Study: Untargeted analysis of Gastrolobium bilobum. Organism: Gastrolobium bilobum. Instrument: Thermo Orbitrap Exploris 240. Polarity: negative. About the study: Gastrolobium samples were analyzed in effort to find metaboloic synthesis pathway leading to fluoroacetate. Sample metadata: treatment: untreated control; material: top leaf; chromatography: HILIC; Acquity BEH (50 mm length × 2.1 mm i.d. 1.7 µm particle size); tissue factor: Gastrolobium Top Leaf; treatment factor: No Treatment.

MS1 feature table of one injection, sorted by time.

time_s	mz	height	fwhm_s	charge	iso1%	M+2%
37	203.937	5.6e4	4	-	-	-
37	387.130	1.2e5	2	-	-	-
37	299.919	9.0e4	18	-	-	-
37	227.055	6.6e4	2	-	-	-
37	249.942	6.3e4	5	-	-	-
37	210.983	5.5e4	3	-	-	-
37	425.176	5.4e4	4	-	-	-
37	91.000	3.5e5	5	-	-	-
37	201.077	1.2e5	2	-	-	-
37	371.098	1.0e5	2	-	-	-
37	168.989	1.0e5	5	-	-	-
37	208.002	6.6e4	3	-	-	-
37	118.993	3.6e5	10	-	-	-
37	361.070	7.9e4	2	-	-	-
37	340.125	7.1e4	2	-	-	-
37	438.162	5.4e4	2	-	-	-
37	375.166	1.0e5	2	-	-	-
37	164.836	6.1e4	4	-	-	-
37	163.986	6.0e4	6	-	-	-
37	433.208	5.8e5	7	1	25	-
37	392.156	7.4e4	3	-	-	-
37	231.081	2.4e5	4	-	-	-
37	346.114	6.4e4	3	-	-	-
38	507.114	3.6e5	4	-	-	-
38	53.012	1.3e5	1	-	-	-
38	188.942	8.6e4	12	-	-	-
38	570.110	8.2e4	4	-	-	-
38	300.109	1.1e5	2	-	-	-
38	323.135	1.0e5	4	-	-	-
38	170.046	7.7e4	2	-	-	-
38	501.195	1.0e5	4	-	-	-
38	296.100	5.5e4	6	-	-	-
38	91.006	5.9e5	1	-	-	-
38	53.012	1.8e5	1	-	-	-
38	91.010	1.1e5	2	-	-	-
38	171.947	7.1e4	4	-	-	-
38	394.172	1.7e5	4	-	-	-
38	233.937	1.2e5	12	-	-	-
38	499.180	1.2e5	3	-	-	-
38	175.981	6.9e4	4	-	-	-
39	53.012	2.6e5	1	-	-	-
39	278.052	5.8e4	2	-	-	-
39	102.020	2.2e5	3	-	-	-
39	215.056	2.1e5	3	1	12	-
39	377.182	1.7e5	4	1	21	-
39	146.035	5.4e4	6	-	-	-
40	273.023	3.3e5	2	-	-	-
40	319.067	1.1e5	2	-	-	-
40	244.007	7.4e4	2	-	-	-
40	222.026	4.0e5	2	1	8	-
40	281.063	1.2e5	5	-	-	-
40	258.955	7.0e4	3	-	-	-
40	227.059	6.2e4	2	-	-	-
40	241.952	5.9e4	2	-	-	-
40	97.029	2.3e5	2	-	-	-
40	132.030	1.7e5	2	-	-	-
40	337.078	1.2e5	2	-	-	-
40	323.020	7.7e4	2	-	-	-
40	637.141	5.6e4	2	-	-	-
40	333.046	5.4e4	2	-	-	-
40	351.057	1.2e5	2	-	-	-
40	561.065	8.1e4	5	-	-	-
40	376.089	6.3e4	4	-	-	-
40	291.033	3.6e5	4	-	-	-
40	129.936	1.7e5	9	-	-	-
40	325.093	1.9e5	3	-	-	-
40	227.055	6.5e4	1	-	-	-
40	332.061	6.1e4	3	-	-	-
41	240.036	5.9e5	4	-	-	-
41	223.046	1.7e5	4	-	-	-
41	173.926	3.5e5	22	-	-	-
41	295.115	7.8e4	2	-	-	-
41	513.081	9.7e4	6	1	33	45
41	177.040	1.7e5	3	-	-	-
41	232.119	9.7e4	2	-	-	-
41	213.017	1.4e5	4	-	-	-
41	53.123	1.1e5	4	-	-	-
41	341.030	8.7e4	4	-	-	-
41	53.012	4.5e5	5	-	-	-
41	274.054	7.4e4	3	-	-	-
41	562.082	7.2e4	2	-	-	-
41	60.012	7.2e4	5	-	-	-
42	194.906	1.1e5	11	-	-	-
42	623.034	1.1e5	5	-	-	-
42	392.083	6.9e4	3	-	-	-
42	196.038	6.5e4	3	-	-	-
42	206.067	5.6e5	3	-	-	-
42	479.109	5.0e5	4	1	19	-
42	223.057	3.9e5	2	-	-	-
42	591.097	1.9e5	5	1	36	-
42	545.091	1.8e5	6	-	-	-
42	480.245	6.5e4	3	-	-	-
42	68.002	1.4e5	1	-	-	-
42	542.105	1.2e5	5	-	-	-
42	653.172	5.9e4	3	-	-	-
42	347.060	5.8e4	4	-	-	-
42	257.984	8.0e4	5	-	-	-
42	207.070	5.3e4	3	-	-	-
43	287.150	1.0e5	3	-	-	-
43	510.220	6.0e4	4	-	-	-
